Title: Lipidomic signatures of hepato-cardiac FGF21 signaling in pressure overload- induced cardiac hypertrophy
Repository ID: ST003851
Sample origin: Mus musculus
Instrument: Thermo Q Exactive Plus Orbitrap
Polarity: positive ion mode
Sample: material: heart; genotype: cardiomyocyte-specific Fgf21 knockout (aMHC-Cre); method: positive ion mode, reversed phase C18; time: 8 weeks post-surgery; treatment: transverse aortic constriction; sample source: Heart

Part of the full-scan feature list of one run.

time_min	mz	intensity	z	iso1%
18.39	222.1679	1.4e6	-	-
18.39	168.1215	6.4e5	-	-
18.44	193.0974	8.9e5	-	-
18.44	159.0919	8.8e5	-	-
18.47	253.2104	9.1e5	-	-
18.53	257.1497	7.0e5	-	-
18.56	162.0916	1.3e6	-	-
18.56	279.1704	1.2e6	-	-
18.56	228.1787	9.4e5	-	-
18.56	160.0970	8.5e5	-	-
18.59	202.1805	8.6e5	-	-
18.59	178.0865	8.4e5	-	-
18.59	529.3680	7.8e5	-	-
18.59	307.2379	7.1e5	-	-
18.59	207.1575	6.1e5	-	-
18.62	176.0710	1.1e6	-	-
18.65	265.1548	1.3e6	-	-
18.65	251.1392	1.1e6	-	-
18.65	283.2017	9.5e5	-	-
18.65	170.1372	8.2e5	-	-
18.65	155.1546	7.6e5	-	-
18.65	285.2174	6.8e5	-	-
18.65	285.3346	6.3e5	-	-
18.68	271.2017	1.4e6	-	-
18.68	283.1653	1.2e6	-	-
18.68	266.1388	1.2e6	-	-
18.68	213.1681	9.0e5	-	-
18.68	396.3324	8.6e5	-	-
18.71	571.4149	1.2e6	-	-
18.71	168.1022	1.1e6	-	-
18.74	317.2451	1.1e6	-	-
18.74	331.2606	6.8e5	-	-
18.80	309.2173	1.2e6	-	-
18.83	261.1235	1.3e6	-	-
18.83	310.2240	9.7e5	-	-
18.86	154.0865	1.2e6	-	-
18.86	238.1075	1.1e6	-	-
18.86	293.1860	1.1e6	-	-
18.86	338.3418	9.9e5	-	-
18.86	321.2537	9.2e5	-	-
18.86	214.1188	9.0e5	-	-
18.89	836.5956	1.4e6	-	-
18.89	291.2068	1.2e6	-	-
18.89	346.2967	1.0e6	-	-
18.89	285.1810	1.0e6	-	-
18.89	238.1439	9.1e5	-	-
18.92	220.1335	1.1e6	-	-
18.92	283.2381	1.0e6	-	-
18.92	307.2017	9.9e5	-	-
18.92	262.1551	8.3e5	-	-
18.95	271.1653	1.3e6	-	-
18.95	280.1656	1.2e6	-	-
18.95	240.2152	9.7e5	-	-
18.97	320.2334	1.3e6	-	-
18.97	293.1972	1.2e6	-	-
18.97	335.2442	1.2e6	-	-
18.97	220.1892	1.1e6	-	-
18.97	294.1813	1.0e6	-	-
18.97	276.1708	1.0e6	-	-
19.00	319.2607	1.4e6	-	-
19.00	170.1290	1.4e6	-	-
19.00	320.2810	1.4e6	-	-
19.00	322.2490	1.3e6	-	-
19.00	321.2286	1.3e6	-	-
19.00	269.2224	1.3e6	-	-
19.00	273.1964	1.3e6	-	-
19.00	207.1130	1.3e6	-	-
19.00	315.2545	1.3e6	-	-
19.00	286.1914	1.1e6	-	-
19.00	345.2650	1.1e6	-	-
19.00	332.2334	1.1e6	-	-
19.00	279.1816	1.0e6	-	-
19.00	254.1975	9.8e5	-	-
19.03	171.1131	1.2e6	-	-
19.03	197.1400	1.2e6	-	-
19.03	322.2603	1.1e6	-	-
19.03	228.1345	1.1e6	-	-
19.03	305.2450	1.1e6	-	-
19.06	309.2761	1.3e6	-	-
19.06	236.1397	1.3e6	-	-
19.06	307.2129	1.2e6	-	-
19.09	231.1606	1.1e6	-	-
19.09	210.1240	8.8e5	-	-
19.24	228.1785	5.3e5	-	-
19.42	236.1838	3.8e5	-	-
19.48	222.1680	6.3e5	-	-
19.52	162.1126	6.0e5	-	-
19.55	283.1765	4.1e5	-	-
19.55	209.1400	3.3e5	-	-
19.77	310.2125	3.3e5	-	-
